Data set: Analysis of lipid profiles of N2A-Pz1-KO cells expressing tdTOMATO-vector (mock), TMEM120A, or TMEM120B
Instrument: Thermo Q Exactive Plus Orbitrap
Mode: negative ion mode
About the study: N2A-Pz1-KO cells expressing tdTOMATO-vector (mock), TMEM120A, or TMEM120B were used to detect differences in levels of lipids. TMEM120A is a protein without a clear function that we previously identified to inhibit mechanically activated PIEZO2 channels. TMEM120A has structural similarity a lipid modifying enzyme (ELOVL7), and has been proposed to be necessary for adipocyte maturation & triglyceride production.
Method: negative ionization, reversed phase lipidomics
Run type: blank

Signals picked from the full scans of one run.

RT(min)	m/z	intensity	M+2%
18.92	261.1343	1.7e4	-
18.94	573.0729	2.3e4	-
18.94	314.0602	2.1e4	-
18.94	503.2055	1.9e4	-
18.94	258.9311	1.9e4	-
18.94	285.2070	1.8e4	-
18.95	239.0956	4.9e4	-
18.95	655.9427	2.9e4	-
18.95	314.8927	1.8e4	-
18.95	394.9757	1.8e4	-
18.96	487.9273	2.1e4	-
18.96	239.9872	2.1e4	-
18.96	541.3380	2.4e4	-
18.97	313.0611	1.9e4	-
18.98	433.0448	2.1e4	-
18.98	235.9792	1.7e4	-
18.99	457.9879	2.2e4	-
18.99	397.1584	2.0e4	-
18.99	627.9484	1.8e4	-
18.99	511.9716	1.7e4	-
19.00	429.8769	2.2e4	-
19.00	649.9531	2.1e4	-
19.00	212.9473	1.8e4	-
19.00	209.9490	1.7e4	-
19.01	253.1445	2.3e4	-
19.01	484.9528	2.3e4	-
19.01	341.1087	2.2e4	-
19.01	432.9534	2.2e4	-
19.01	240.0236	1.9e4	-
19.01	213.0769	1.9e4	-
19.01	384.9971	1.8e4	-
19.01	213.0149	1.8e4	-
19.02	429.9687	3.1e4	-
19.02	304.9712	2.4e4	-
19.02	269.0882	2.3e4	-
19.02	422.9373	2.2e4	-
19.02	407.2832	2.1e4	-
19.02	708.8959	2.0e4	-
19.03	317.8671	2.4e4	-
19.03	229.1081	2.1e4	-
19.03	259.9085	2.0e4	-
19.03	285.9501	2.0e4	-
19.03	583.2450	2.8e4	-
19.03	633.0355	1.9e4	-
19.04	290.9845	2.6e4	-
19.04	398.9817	2.6e4	-
19.04	482.2577	2.2e4	-
19.04	571.9903	1.9e4	-
19.05	409.0668	2.9e4	-
19.05	289.9980	2.7e4	-
19.05	309.2046	2.5e4	-
19.05	529.2590	2.4e4	-
19.05	208.0112	1.8e4	-
19.05	214.1449	1.8e4	-
19.06	239.1289	6.5e4	-
19.06	517.0288	2.2e4	-
19.06	264.1605	2.1e4	-
19.06	262.8830	2.0e4	-
19.06	293.9819	2.0e4	-
19.06	227.0925	2.0e4	-
19.06	368.3613	1.8e4	-
19.07	235.0404	2.1e4	-
19.07	314.9783	2.0e4	-
19.07	502.2453	2.0e4	-
19.07	411.3478	1.8e4	-
19.08	470.2182	2.2e4	-
19.08	403.0003	2.0e4	-
19.08	301.1655	1.9e4	-
19.09	239.0955	5.3e4	-
19.09	286.2023	2.1e4	-
19.09	215.1288	4.2e4	-
19.10	293.0284	2.2e4	-
19.10	299.1490	2.1e4	-
19.10	373.9914	2.0e4	-
19.11	453.0196	2.4e4	-
19.12	512.9489	2.5e4	-
19.12	344.1271	1.9e4	-
19.13	343.9975	2.0e4	-
19.13	412.3431	1.8e4	-
19.14	319.8642	1.8e4	-
19.15	239.1288	6.5e4	-
19.16	253.1445	2.8e4	-
19.16	369.3008	2.5e4	-
19.16	539.5039	2.1e4	-
19.16	289.0134	2.0e4	-
19.16	432.9534	1.8e4	-
19.16	239.0674	1.7e4	-
19.16	344.0871	2.9e4	-
19.16	214.1893	1.7e4	-
19.17	426.0005	2.0e4	-
19.17	573.0728	1.9e4	-
19.17	296.9913	1.8e4	-
19.17	744.9540	1.8e4	-
19.17	310.9719	1.8e4	-
19.18	403.9273	3.8e4	-
19.18	209.0795	2.3e4	-
19.18	213.0151	2.0e4	-
19.18	261.0026	2.0e4	-
19.19	239.1289	6.5e4	-
19.19	242.9800	2.0e4	-
19.19	321.2103	2.0e4	-
19.21	213.1132	2.9e4	-
19.21	469.2027	2.5e4	-
19.21	455.9945	2.1e4	-
19.21	285.9501	1.8e4	-
19.21	410.9814	1.8e4	-
19.22	239.0955	5.2e4	-
19.22	695.0521	2.1e4	-
19.22	210.0384	1.9e4	-
19.22	470.2181	1.8e4	-
19.22	508.9972	1.8e4	-
19.22	422.2134	3.6e4	-
19.22	651.9120	3.2e4	-
19.22	234.1580	2.1e4	-
19.22	482.2578	2.0e4	-
19.22	433.2546	1.9e4	-
19.22	283.1551	1.7e4	-
19.23	611.2766	2.3e4	-
19.23	243.1237	2.0e4	-
19.23	651.0189	1.8e4	-
19.23	287.0395	1.7e4	-
19.24	257.1758	3.1e4	-
19.24	265.0387	2.1e4	-
19.24	235.9792	1.8e4	-
19.24	489.0099	1.7e4	-
19.25	482.2972	1.8e4	-
19.25	285.2070	1.8e4	-
19.26	387.0038	2.2e4	-
19.26	548.9128	2.1e4	-
19.26	317.8671	1.9e4	-
19.26	504.2164	1.9e4	-
19.26	243.0361	1.8e4	-
19.26	279.1271	1.8e4	-
19.26	303.9724	1.7e4	-
19.27	200.8589	2.8e4	-
19.27	253.1443	2.3e4	-
19.27	422.9372	2.0e4	-
19.27	213.0151	2.0e4	-
19.27	212.9884	1.8e4	-
19.27	208.0113	1.7e4	-
19.28	343.1760	1.8e4	-
19.28	315.1812	1.8e4	-
19.28	233.0431	1.7e4	-
19.28	309.2046	1.7e4	-
19.29	407.0597	2.3e4	-
19.29	266.0257	2.1e4	-
19.29	293.0284	2.0e4	-
19.30	239.9872	2.1e4	-
19.30	368.3613	1.8e4	-
19.30	262.8831	1.7e4	-
19.30	317.0531	1.7e4	-
19.31	313.1914	2.3e4	-
19.31	487.9273	1.7e4	-
19.32	321.9242	2.1e4	-
19.32	229.1808	2.0e4	-
19.32	203.9409	1.7e4	-
19.33	397.3321	2.4e4	-
19.33	449.9561	1.7e4	-
19.34	253.1057	2.1e4	-
19.34	509.0500	1.9e4	-
19.34	235.0404	1.8e4	-
19.35	239.0955	4.9e4	-
19.35	285.0830	2.0e4	-
19.35	405.9243	1.8e4	-
19.35	206.9424	1.7e4	-
19.35	259.9085	2.6e4	-
19.35	344.8860	2.5e4	-
19.35	510.2890	2.0e4	-
19.36	227.0925	2.4e4	-
19.37	328.9786	2.1e4	-
19.37	245.1394	2.0e4	-
19.37	407.0069	1.8e4	-
19.38	397.1583	2.1e4	-
19.38	248.0800	2.1e4	-
19.38	270.2156	1.8e4	-
19.38	239.2017	1.8e4	-
19.38	504.2164	1.7e4	-
19.39	202.9398	3.6e4	-
19.39	258.9311	2.3e4	-
19.39	432.9534	2.0e4	-
19.39	503.2055	2.0e4	-
19.39	300.9733	1.8e4	-
19.39	611.2768	1.7e4	-
19.40	269.0882	2.0e4	-
19.41	239.0955	5.2e4	-
19.41	408.1905	2.8e4	-
19.41	213.0152	2.3e4	-
19.41	529.2588	1.9e4	-
19.42	320.9016	2.0e4	-
19.42	340.9870	1.8e4	-
19.42	295.8197	1.8e4	-
19.43	223.1340	2.4e4	-
19.44	239.1289	6.5e4	-
19.44	529.9619	2.7e4	-
19.44	425.3634	2.6e4	-
19.44	348.0186	2.5e4	-
19.44	347.8605	2.4e4	-
19.44	227.1289	1.7e4	-
19.45	253.1446	2.9e4	-
19.45	475.0302	2.3e4	-
